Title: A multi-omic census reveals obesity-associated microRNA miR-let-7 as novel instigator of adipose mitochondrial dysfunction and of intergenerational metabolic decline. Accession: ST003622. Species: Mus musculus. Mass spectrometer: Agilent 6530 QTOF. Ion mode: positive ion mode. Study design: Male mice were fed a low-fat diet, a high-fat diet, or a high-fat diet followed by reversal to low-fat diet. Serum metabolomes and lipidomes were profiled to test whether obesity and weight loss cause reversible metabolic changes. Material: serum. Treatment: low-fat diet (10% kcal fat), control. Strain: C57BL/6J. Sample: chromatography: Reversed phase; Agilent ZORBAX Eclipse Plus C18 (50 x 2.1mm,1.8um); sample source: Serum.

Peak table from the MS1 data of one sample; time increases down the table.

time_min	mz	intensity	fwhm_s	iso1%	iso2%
4.38	386.203	3.1e3	2	-	-
4.38	114.067	3.0e3	34	-	-
4.38	345.990	1.3e3	2	-	-
4.38	309.032	1.3e3	2	-	-
4.38	190.052	1.2e3	4	-	-
4.38	581.780	1.1e3	3	-	-
4.38	90.009	8.5e2	21	-	-
4.38	423.749	8.2e2	2	-	-
4.38	223.094	7.3e2	3	-	-
4.39	428.189	3.5e3	2	-	-
4.39	289.130	3.2e3	2	-	-
4.39	284.171	3.1e3	2	-	-
4.39	76.040	2.5e3	2	-	-
4.39	453.209	2.3e3	2	32	-
4.39	257.098	1.7e3	3	-	-
4.39	385.763	1.5e3	2	-	-
4.39	581.286	1.3e3	2	-	-
4.39	267.147	9.9e2	4	-	-
4.39	774.701	9.0e2	2	103	-
4.39	285.169	8.4e2	2	-	-
4.39	232.119	7.8e2	4	-	-
4.39	327.139	7.0e2	2	-	-
4.39	421.166	2.1e3	2	-	-
4.39	308.965	1.5e3	2	-	-
4.39	278.145	1.1e3	2	-	-
4.39	91.506	9.4e2	2	-	-
4.40	105.036	2.4e3	4	-	-
4.40	134.061	2.2e3	2	-	-
4.40	167.014	1.3e3	9	-	-
4.40	339.159	9.5e2	3	-	-
4.40	303.108	9.4e2	3	-	-
4.40	100.157	9.2e2	9	-	-
4.40	292.990	8.2e2	3	-	-
4.40	195.122	7.7e2	4	-	-
4.40	114.127	3.1e3	2	-	-
4.40	476.270	1.6e3	1	-	-
4.40	90.508	1.1e3	4	-	-
4.40	238.110	9.0e2	9	-	-
4.40	156.041	8.2e2	2	-	-
4.40	111.118	7.8e2	3	-	-
4.41	737.332	2.3e3	3	-	-
4.41	380.164	2.2e3	3	-	-
4.41	77.039	1.1e3	4	-	-
4.41	223.097	1.1e3	2	-	-
4.41	370.168	1.0e3	3	-	-
4.41	263.098	9.7e2	3	-	-
4.41	388.147	8.3e2	3	-	-
4.41	771.287	7.6e2	4	-	-
4.41	221.985	7.2e2	2	-	-
4.41	362.239	7.0e2	2	-	-
4.41	642.381	7.0e2	2	-	-
4.41	732.377	3.2e3	2	35	-
4.41	377.156	1.3e3	3	-	-
4.41	83.061	1.2e3	4	-	-
4.42	473.197	4.0e3	2	34	-
4.42	343.138	3.7e3	2	-	-
4.42	535.606	2.4e3	2	113	-
4.42	175.034	1.2e3	3	-	-
4.42	813.890	1.2e3	2	79	-
4.42	267.048	1.1e3	3	-	-
4.42	626.804	1.0e3	1	-	-
4.42	172.955	9.1e2	6	-	-
4.42	253.120	1.8e3	2	-	-
4.42	263.175	1.1e3	1	-	-
4.42	239.131	1.1e3	6	-	-
4.42	338.175	1.0e3	3	-	-
4.42	226.016	1.0e3	2	-	-
4.42	242.062	9.5e2	2	-	-
4.42	553.579	8.8e2	2	-	-
4.42	512.912	8.7e2	3	-	-
4.43	467.196	2.6e3	2	-	-
4.43	213.110	2.1e3	3	-	-
4.43	166.088	9.4e2	3	-	-
4.43	113.096	8.6e2	2	-	-
4.43	291.073	8.1e2	3	-	-
4.43	191.129	7.3e2	2	-	-
4.43	319.172	3.9e3	2	24	-
4.43	297.190	1.2e3	2	-	-
4.43	277.095	1.1e3	2	-	-
4.43	203.140	8.3e2	2	-	-
4.44	151.035	1.1e3	2	-	-
4.44	154.968	9.2e2	15	-	-
4.45	459.283	1.9e3	2	-	-
4.45	421.203	1.8e3	3	-	-
4.45	723.359	1.0e3	2	-	-
4.45	670.387	9.8e2	2	-	-
4.45	149.115	9.2e2	4	-	-
4.45	289.160	8.2e2	2	-	-
4.45	149.986	7.0e2	3	-	-
4.45	380.193	2.4e3	2	-	-
4.45	417.249	1.3e3	2	-	-
4.45	776.399	1.2e3	2	48	-
4.45	626.300	1.1e3	5	-	-
4.45	781.358	1.0e3	2	-	-
4.45	943.993	9.8e2	6	-	-
4.45	388.249	7.6e2	2	-	-
4.46	59.051	2.6e3	4	-	-
4.46	328.197	1.9e3	4	-	-
4.46	302.197	1.4e3	2	-	-
4.46	465.194	1.2e3	5	-	-
